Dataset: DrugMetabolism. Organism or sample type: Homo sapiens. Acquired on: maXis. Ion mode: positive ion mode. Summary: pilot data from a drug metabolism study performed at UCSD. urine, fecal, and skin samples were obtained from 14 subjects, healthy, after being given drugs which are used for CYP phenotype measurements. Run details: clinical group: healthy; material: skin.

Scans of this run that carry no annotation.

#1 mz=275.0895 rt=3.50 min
# VERY STRONG (>60%)
275.0900
# WEAK (<5%)
95.0852,135.0407,137.0403,137.1320,161.0579,173.1323,185.0862,191.1039,198.0732,203.1419,206.0699,233.1135,259.2029

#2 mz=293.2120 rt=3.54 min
# VERY STRONG (>60%)
293.2135
# STRONG (25-60%)
277.2148
# MEDIUM (5-25%)
97.0961,99.0774,125.0963,133.0974,147.1130,151.1102,153.1008,210.0923,223.1289,275.2000,276.2051,291.1915

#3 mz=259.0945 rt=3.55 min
# VERY STRONG (>60%)
259.0945
# WEAK (<5%)
259.2176

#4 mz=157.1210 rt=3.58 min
# VERY STRONG (>60%)
157.1250
# MEDIUM (5-25%)
101.0564,121.0988,131.0901,139.1117
# WEAK (<5%)
97.0928

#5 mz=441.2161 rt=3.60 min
# VERY STRONG (>60%)
201.1255,233.0801,439.2343
# STRONG (25-60%)
143.0850,441.2113
# MEDIUM (5-25%)
163.1122,246.1518,251.1214,264.1584,267.1554,294.1254,361.2532,387.2486,425.2514

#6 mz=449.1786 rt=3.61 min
# VERY STRONG (>60%)
449.1789
# MEDIUM (5-25%)
133.0629,429.2494,447.2761
# WEAK (<5%)
203.1255,227.1275,241.1405,249.1415,259.1578,271.2123,307.1496,333.0956,351.1785,447.2408

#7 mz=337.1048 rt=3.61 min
# VERY STRONG (>60%)
337.1043
# MEDIUM (5-25%)
335.1850,335.2137
# WEAK (<5%)
113.0676,149.1286,165.0149,201.0470,205.0397,211.0981,295.7036,318.2255,320.2347,321.1758,335.1388

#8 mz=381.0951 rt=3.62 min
# VERY STRONG (>60%)
381.0942
# STRONG (25-60%)
233.0782,379.2094
# MEDIUM (5-25%)
137.0615,145.0991,153.0900,155.1059,209.1201,219.1018,237.1131,282.1414,345.2033,351.0891,379.2431

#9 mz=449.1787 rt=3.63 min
# VERY STRONG (>60%)
449.1790
# WEAK (<5%)
133.0630,149.0597,161.0932,193.1172,241.1426,333.0962,334.0985,393.0880,429.2486,430.2535,446.3091,447.2346,447.2755

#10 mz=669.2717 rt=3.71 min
# VERY STRONG (>60%)
669.2728
# MEDIUM (5-25%)
337.1094,353.0983,354.1056,549.2267,609.2541,610.2574,666.3361,666.4514,667.3533
# WEAK (<5%)
261.1013,325.2109,353.2318,667.4521

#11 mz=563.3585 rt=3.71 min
# VERY STRONG (>60%)
563.3563
# STRONG (25-60%)
561.3409
# MEDIUM (5-25%)
353.0993,447.2789
# WEAK (<5%)
227.1238,337.1024,373.2229,381.2213,385.2210,445.2551,503.3022,505.3093,545.3463,560.3470

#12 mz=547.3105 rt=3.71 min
# VERY STRONG (>60%)
337.1062
# STRONG (25-60%)
545.3410
# MEDIUM (5-25%)
213.1114,217.1110,231.1261,233.0750,261.1121,338.1128,359.2091,369.2229,387.2105,511.2957,529.3064,545.2719

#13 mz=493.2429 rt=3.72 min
# VERY STRONG (>60%)
493.2422
# MEDIUM (5-25%)
491.2954
# WEAK (<5%)
125.0996,143.1019,207.1398,227.1320,237.1564,249.1143,251.1467,289.1749,372.2099,477.3202,490.2609,491.2288

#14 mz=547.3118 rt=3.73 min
# VERY STRONG (>60%)
337.1042
# STRONG (25-60%)
231.1198,261.1129,529.3032,545.2674,545.3417
# MEDIUM (5-25%)
213.1124,217.1427,227.1300,233.0797,335.1755,338.1111,387.2036,544.3192

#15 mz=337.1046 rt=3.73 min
# VERY STRONG (>60%)
337.1045
# MEDIUM (5-25%)
335.1852,335.2175
# WEAK (<5%)
99.9863,112.0419,127.1139,149.1302,166.0504,175.1505,225.0808,268.1628,283.1358,317.2095,330.6558

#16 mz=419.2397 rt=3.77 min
# VERY STRONG (>60%)
419.2422
# MEDIUM (5-25%)
417.2257,417.2580
# WEAK (<5%)
149.0604,181.0539,191.1274,227.1265,229.1415,241.1460,243.1148,245.1267,282.0865,389.2166,399.2407

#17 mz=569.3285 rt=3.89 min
# VERY STRONG (>60%)
569.3320
# STRONG (25-60%)
567.3609
# MEDIUM (5-25%)
227.1298,261.1113,267.1560,293.2084,333.2030,335.2168,409.2181,410.2201,537.3389,566.3610,567.2697,567.3173

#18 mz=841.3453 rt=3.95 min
# VERY STRONG (>60%)
841.3466
# MEDIUM (5-25%)
721.3075,781.3217,782.3296
# WEAK (<5%)
279.1801,399.2111,541.2345,601.2547,661.2772,662.2977,722.3077,783.3290,784.3356,839.3299

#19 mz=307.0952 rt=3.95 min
# VERY STRONG (>60%)
307.0958
# MEDIUM (5-25%)
95.0466,130.9848,149.1108,155.0544,209.0567,221.1162,245.0709,251.0885,260.0652,281.2081,291.1979,305.1656,305.1980

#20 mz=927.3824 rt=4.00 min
# VERY STRONG (>60%)
927.3793
# MEDIUM (5-25%)
867.3578,868.3664
# WEAK (<5%)
230.2369,365.2115,425.2318,611.3321,687.2961,747.3060,807.3362,808.3393,846.6582,869.3638,925.4227

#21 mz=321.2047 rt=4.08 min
# VERY STRONG (>60%)
321.2030
# MEDIUM (5-25%)
121.0978,133.0631,145.0784,176.0877,179.1077,181.1233,190.0976,242.1201,270.3223,281.1187,307.1633,319.1913,319.2188

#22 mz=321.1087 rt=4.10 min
# VERY STRONG (>60%)
321.1101
# MEDIUM (5-25%)
151.0955,156.0424,173.0826,173.1370,191.0724,193.0829,209.0540,217.2133,293.2007,303.2162,304.1969,312.2002,319.1987

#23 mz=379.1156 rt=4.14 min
# VERY STRONG (>60%)
379.1183
# STRONG (25-60%)
377.2276
# MEDIUM (5-25%)
111.0767,127.1084,135.0769,150.0621,151.1233,205.1248,223.1564,258.0719,281.1656,315.9828,363.2475,377.3146

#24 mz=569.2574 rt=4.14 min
# VERY STRONG (>60%)
569.2617
# STRONG (25-60%)
149.0591,251.1343,566.3457,566.3696
# MEDIUM (5-25%)
149.0869,191.1054,227.1254,227.1748,311.1519,337.1059,365.2375,397.2292,567.3513

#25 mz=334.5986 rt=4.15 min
# VERY STRONG (>60%)
149.0581
# STRONG (25-60%)
150.0618
# MEDIUM (5-25%)
105.0304,151.0641,160.9889,179.0002,197.0122,215.0225
# WEAK (<5%)
267.0526,285.0664

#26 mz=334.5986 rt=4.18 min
# VERY STRONG (>60%)
149.0579
# STRONG (25-60%)
150.0616
# MEDIUM (5-25%)
105.0304,178.9993,197.0110,267.0529,285.0657
# WEAK (<5%)
106.0332,151.0611,215.0247,273.0783

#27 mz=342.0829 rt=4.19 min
# VERY STRONG (>60%)
105.0305,149.0584,283.0259
# MEDIUM (5-25%)
106.0322,150.0610,163.0766,212.9841,239.0005,265.0160,281.0308,284.0284,285.0291,340.1096,342.0817

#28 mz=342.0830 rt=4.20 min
# VERY STRONG (>60%)
105.0303,149.0588,283.0261
# STRONG (25-60%)
163.0740,265.0171
# MEDIUM (5-25%)
150.0623,212.9846,238.9990,267.0198,281.0319,284.0297,285.0312,340.1166,342.0827

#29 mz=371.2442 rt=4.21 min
# VERY STRONG (>60%)
371.2443
# STRONG (25-60%)
149.0602
# MEDIUM (5-25%)
105.0302,125.0947,127.1083,151.1121,159.0729,171.0995,189.1151,227.1286,268.2614,324.3267,369.2617,369.3947

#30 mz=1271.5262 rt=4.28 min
# VERY STRONG (>60%)
1271.5260
# WEAK (<5%)
259.1456,649.3369,1031.4370,1091.4717,1151.4900,1152.5111,1153.4965,1211.5106,1212.5114,1213.4871,1214.5144,1267.5973,1269.5641

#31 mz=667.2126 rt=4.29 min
# VERY STRONG (>60%)
337.1056
# STRONG (25-60%)
338.1068
# MEDIUM (5-25%)
133.0833,351.2061,353.0968,353.1566,353.2295,664.3483,665.3736,665.4203
# WEAK (<5%)
144.0727,233.0777,339.1154,664.4166

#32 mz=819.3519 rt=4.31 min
# VERY STRONG (>60%)
819.3542
# MEDIUM (5-25%)
461.2415,505.2666,505.3121,506.3144,511.3409,699.3105,759.3357,815.4337,815.5006,816.4758,817.4531
# WEAK (<5%)
508.3300,815.8079

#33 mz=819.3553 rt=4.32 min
# VERY STRONG (>60%)
819.3530
# MEDIUM (5-25%)
183.1186,283.1587,337.1171,401.2174,505.3096,507.3256,579.2665,699.3154,759.3271,815.4783,816.4980,817.4296,817.4890

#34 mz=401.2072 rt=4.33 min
# VERY STRONG (>60%)
401.2089
# MEDIUM (5-25%)
345.1501,399.3054
# WEAK (<5%)
163.0743,185.0908,209.1488,282.2792,283.2823,346.1467,378.7329,381.2564,383.2991,398.4757,399.2739

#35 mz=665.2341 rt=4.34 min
# VERY STRONG (>60%)
351.1216
# STRONG (25-60%)
337.1052
# MEDIUM (5-25%)
338.1096,352.1244
# WEAK (<5%)
353.1230

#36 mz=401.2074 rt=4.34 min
# VERY STRONG (>60%)
401.2070
# WEAK (<5%)
113.0678,149.0580,172.9404,185.1144,186.1348,187.1136,201.1343,241.1267,255.1612,345.1417,385.2564,399.2378,399.2993

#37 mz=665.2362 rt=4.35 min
# VERY STRONG (>60%)
337.1054,351.1204
# MEDIUM (5-25%)
338.1073,352.1241
# WEAK (<5%)
663.4236

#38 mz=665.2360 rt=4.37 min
# VERY STRONG (>60%)
337.1059,351.1212
# STRONG (25-60%)
352.1241
# MEDIUM (5-25%)
338.1058,662.4056,663.4257
# WEAK (<5%)
333.2079

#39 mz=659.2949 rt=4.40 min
# VERY STRONG (>60%)
345.1808
# MEDIUM (5-25%)
337.1042,346.1845
# WEAK (<5%)
338.1026,347.1906

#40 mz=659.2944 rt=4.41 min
# VERY STRONG (>60%)
345.1809
# MEDIUM (5-25%)
337.1072,346.1851,365.1431
# WEAK (<5%)
275.2004,347.1638,450.3310,639.4362,656.3766,656.4283,657.3760

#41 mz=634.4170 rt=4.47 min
# VERY STRONG (>60%)
365.1376,454.3531
# STRONG (25-60%)
455.3578,632.3753
# MEDIUM (5-25%)
142.0844,154.0840,293.2090,294.2175,366.1411,424.3469,436.3446,631.3409,631.4017,632.8784

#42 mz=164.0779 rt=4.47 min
# VERY STRONG (>60%)
105.0304
# STRONG (25-60%)
164.0777
# MEDIUM (5-25%)
106.0348

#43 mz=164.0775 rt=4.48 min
# VERY STRONG (>60%)
105.0306
# STRONG (25-60%)
164.0772
# MEDIUM (5-25%)
106.0343

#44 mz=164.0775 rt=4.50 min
# VERY STRONG (>60%)
105.0308
# MEDIUM (5-25%)
106.0338,164.0778

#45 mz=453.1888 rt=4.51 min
# VERY STRONG (>60%)
453.1886
# WEAK (<5%)
105.0294,145.1200,163.1372,255.1558,273.1731,277.2208,317.2028,347.1839,434.3253,435.3017,436.3076,451.2074,451.2780

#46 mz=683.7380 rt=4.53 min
# VERY STRONG (>60%)
683.7343
# STRONG (25-60%)
366.1418,681.7407
# MEDIUM (5-25%)
89.0560,124.0778,133.0834,254.1453,337.1042,338.1080,365.1346,680.4672,681.4010,681.4553,682.0824

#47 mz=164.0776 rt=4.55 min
# VERY STRONG (>60%)
105.0305
# STRONG (25-60%)
164.0776
# MEDIUM (5-25%)
106.0343

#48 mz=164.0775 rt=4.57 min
# VERY STRONG (>60%)
105.0304
# STRONG (25-60%)
164.0777
# MEDIUM (5-25%)
106.0336

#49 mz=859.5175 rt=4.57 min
# VERY STRONG (>60%)
859.5117
# MEDIUM (5-25%)
133.0842,177.1105,857.0331,857.5337
# WEAK (<5%)
89.0559,221.1383,247.2050,291.2333,826.5065,827.0070,827.5127,855.5692,856.5024

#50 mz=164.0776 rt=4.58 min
# VERY STRONG (>60%)
105.0304
# STRONG (25-60%)
164.0777
# MEDIUM (5-25%)
106.0338

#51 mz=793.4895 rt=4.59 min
# VERY STRONG (>60%)
133.0837,790.9886,791.4961
# STRONG (25-60%)
89.0560,177.1114,221.1387,291.2319,790.4653
# MEDIUM (5-25%)
87.0404,155.0974,199.1242,243.1505,247.2061,265.1637

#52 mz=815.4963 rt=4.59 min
# VERY STRONG (>60%)
815.4867
# MEDIUM (5-25%)
133.0836,177.1115,291.2323,813.0048,813.5076
# WEAK (<5%)
89.0559,166.0901,199.1245,221.1382,243.1559,247.2048,265.1642,812.4830

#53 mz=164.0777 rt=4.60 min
# VERY STRONG (>60%)
105.0304
# STRONG (25-60%)
164.0776
# MEDIUM (5-25%)
106.0340

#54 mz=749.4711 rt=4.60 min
# VERY STRONG (>60%)
133.0833,177.1122,746.9647,747.4697
# STRONG (25-60%)
89.0566,199.1246,221.1390,243.1514,247.2058,265.1647,291.2339,746.4409
# MEDIUM (5-25%)
155.0987,175.0967

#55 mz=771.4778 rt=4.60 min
# VERY STRONG (>60%)
133.0839,768.9780,769.4808
# STRONG (25-60%)
89.0563,177.1106,221.1382,291.2331,768.4493
# MEDIUM (5-25%)
87.0405,155.0987,199.1254,243.1514,247.2048,265.1659

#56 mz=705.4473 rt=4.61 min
# VERY STRONG (>60%)
365.1371
# MEDIUM (5-25%)
366.1403
# WEAK (<5%)
133.0836,177.1111,221.1382,702.9388

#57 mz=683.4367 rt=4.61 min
# VERY STRONG (>60%)
89.0560,133.0841,177.1114
# STRONG (25-60%)
155.0975,199.1251,221.1376,243.1516,247.2054,265.1642,291.2326,680.4003,680.9268,681.4291
# MEDIUM (5-25%)
124.0784

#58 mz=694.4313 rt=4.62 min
# VERY STRONG (>60%)
89.0558,133.0843
# STRONG (25-60%)
166.0891,177.1115,188.1033,210.1177,232.1302,247.2070,254.1442,291.2334,311.2029,333.2184,451.2314,694.4307

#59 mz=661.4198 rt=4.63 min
# VERY STRONG (>60%)
133.0844,177.1113,221.1384,658.9146
# STRONG (25-60%)
89.0559,155.0983,199.1253,243.1521,265.1650,291.2335,365.1371,658.3860,659.4160
# MEDIUM (5-25%)
247.2066

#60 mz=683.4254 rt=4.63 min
# VERY STRONG (>60%)
133.0836,177.1114,680.9286,681.4320
# STRONG (25-60%)
89.0561,199.1242,221.1382,243.1527,291.2320,680.3975
# MEDIUM (5-25%)
155.0979,165.0910,247.2054,265.1644

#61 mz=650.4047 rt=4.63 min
# VERY STRONG (>60%)
89.0563,133.0842,177.1107
# STRONG (25-60%)
144.0756,166.0894,188.1024,210.1151,247.2064,254.1439,276.1559,291.2328,311.2033,407.2065,451.2288

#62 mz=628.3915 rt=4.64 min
# VERY STRONG (>60%)
89.0562,133.0837
# STRONG (25-60%)
85.0977,144.0751,166.0887,177.1109,188.1027,210.1152,232.1290,254.1442,291.2314,311.2039,625.3596,628.3864

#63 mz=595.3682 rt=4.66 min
# VERY STRONG (>60%)
89.0559,133.0837,177.1109
# STRONG (25-60%)
155.0976,165.0891,199.1257,221.1386,247.2063,291.2343,592.3456,592.8688,593.3767
# MEDIUM (5-25%)
85.0978,121.0625

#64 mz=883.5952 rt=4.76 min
# VERY STRONG (>60%)
883.5959
# WEAK (<5%)
89.0560,879.6373,880.6483,881.5415,881.5764,881.6378

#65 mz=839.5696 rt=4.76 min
# VERY STRONG (>60%)
839.5687
# WEAK (<5%)
133.0841,177.1131,291.2325,835.6271,836.5016,836.6126,837.5618,838.0087

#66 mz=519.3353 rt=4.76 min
# VERY STRONG (>60%)
517.3717
# STRONG (25-60%)
519.3325

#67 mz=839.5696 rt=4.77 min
# VERY STRONG (>60%)
839.5695
# WEAK (<5%)
177.1119,835.6181,836.6149,837.5088,837.5562

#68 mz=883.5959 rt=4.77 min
# VERY STRONG (>60%)
883.5947
# WEAK (<5%)
879.6437,880.6505,881.5824

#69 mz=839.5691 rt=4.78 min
# VERY STRONG (>60%)
839.5686
# WEAK (<5%)
835.6143,836.6190,837.5504

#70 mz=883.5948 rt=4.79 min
# VERY STRONG (>60%)
883.5952
# WEAK (<5%)
133.0854,879.6375,880.6431

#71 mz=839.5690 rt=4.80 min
# VERY STRONG (>60%)
839.5693
# WEAK (<5%)
835.6160,836.6187

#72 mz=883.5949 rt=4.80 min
# VERY STRONG (>60%)
883.5947
# WEAK (<5%)
879.6425,880.6481

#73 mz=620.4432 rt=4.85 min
# VERY STRONG (>60%)
619.4393
# STRONG (25-60%)
620.4429

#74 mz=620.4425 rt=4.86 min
# VERY STRONG (>60%)
620.4423
# WEAK (<5%)
540.0060

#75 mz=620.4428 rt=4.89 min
# VERY STRONG (>60%)
620.4432
# WEAK (<5%)
540.0071

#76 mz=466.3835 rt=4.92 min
# VERY STRONG (>60%)
89.0563,133.0837,283.1762
# STRONG (25-60%)
177.1119,466.3821
# MEDIUM (5-25%)
85.0974,99.1134,113.1295,127.1466,183.2105,195.1219,239.1489,271.2641,284.1772

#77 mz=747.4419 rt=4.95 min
# VERY STRONG (>60%)
445.2339
# MEDIUM (5-25%)
446.2365
# WEAK (<5%)
389.1710,447.2399

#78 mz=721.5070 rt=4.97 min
# VERY STRONG (>60%)
721.5060
# WEAK (<5%)
419.2807,423.2528,718.4623,718.5663,719.4143,719.4811

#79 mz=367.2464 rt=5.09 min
# VERY STRONG (>60%)
365.1372,367.2462
# MEDIUM (5-25%)
237.1795,243.1014
# WEAK (<5%)
201.1460,344.1699

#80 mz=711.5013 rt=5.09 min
# VERY STRONG (>60%)
367.2470
# STRONG (25-60%)
368.2513
# MEDIUM (5-25%)
365.1364,369.2555,708.4890,709.4819
# WEAK (<5%)
366.1403,707.4901

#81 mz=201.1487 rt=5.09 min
# VERY STRONG (>60%)
201.1479
# MEDIUM (5-25%)
89.0556,127.1047,145.1253,145.1407,153.9517,182.9622

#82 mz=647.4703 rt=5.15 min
# VERY STRONG (>60%)
647.4703
# MEDIUM (5-25%)
337.1072,645.4403
# WEAK (<5%)
95.0101,133.0872,164.1431,185.1108,247.2057,313.2645,338.1056,377.2296,519.3215,644.4092,644.4553

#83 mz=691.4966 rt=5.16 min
# VERY STRONG (>60%)
691.4950
# MEDIUM (5-25%)
688.4678,689.4785
# WEAK (<5%)
263.1683,480.3932,493.4033,677.4533,687.4592,688.4073,688.5681,689.3473,689.4377,689.9332,689.9472

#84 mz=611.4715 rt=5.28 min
# VERY STRONG (>60%)
133.0835,608.4317,609.3321,609.4006,609.9169,611.4801
# STRONG (25-60%)
83.0822,89.0566,177.1178,215.1266,285.2771,295.2245,415.2601,609.4842

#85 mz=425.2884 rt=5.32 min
# VERY STRONG (>60%)
425.2888
# WEAK (<5%)
81.0682,133.1015,162.9772,180.9899,237.0503,289.2397,299.2367,393.3474,407.2975,407.3642,409.3365,411.3639,423.3363

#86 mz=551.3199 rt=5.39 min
# VERY STRONG (>60%)
551.3199
# MEDIUM (5-25%)
549.3002
# WEAK (<5%)
283.2578,421.1758,449.2622,451.2698,477.2472,477.2936,495.2523,509.3202,548.3391,548.3964,549.1640,549.3897

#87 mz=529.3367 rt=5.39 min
# VERY STRONG (>60%)
251.0551,325.1307
# STRONG (25-60%)
223.0612,269.0679,381.1925,527.3962
# MEDIUM (5-25%)
177.0528,179.0703,252.0569,280.1283,297.1334,326.1334,526.3767,527.3322

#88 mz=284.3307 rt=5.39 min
# VERY STRONG (>60%)
284.3333
# WEAK (<5%)
83.0868,97.0960,111.1138,139.1199,185.0811,199.1779,241.1568,249.1748,259.9006

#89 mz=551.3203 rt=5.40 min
# VERY STRONG (>60%)
551.3198
# MEDIUM (5-25%)
549.3040,549.3765
# WEAK (<5%)
87.0412,207.1001,371.2222,384.7233,451.2632,453.2974,477.2521,479.7332,493.2379,548.4069,549.2355

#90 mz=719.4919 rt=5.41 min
# VERY STRONG (>60%)
719.4911
# STRONG (25-60%)
717.4669
# MEDIUM (5-25%)
348.2519,715.4869,716.4634,716.9758
# WEAK (<5%)
205.0490,221.1403,347.2510,421.2390,497.2932,715.4343,715.5389,717.9700

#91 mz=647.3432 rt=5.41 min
# VERY STRONG (>60%)
647.3425
# MEDIUM (5-25%)
337.1028,645.4301
# WEAK (<5%)
145.1195,175.1266,224.1774,283.2675,291.2265,338.1037,527.3973,627.4489,644.3804,644.4306,644.4639
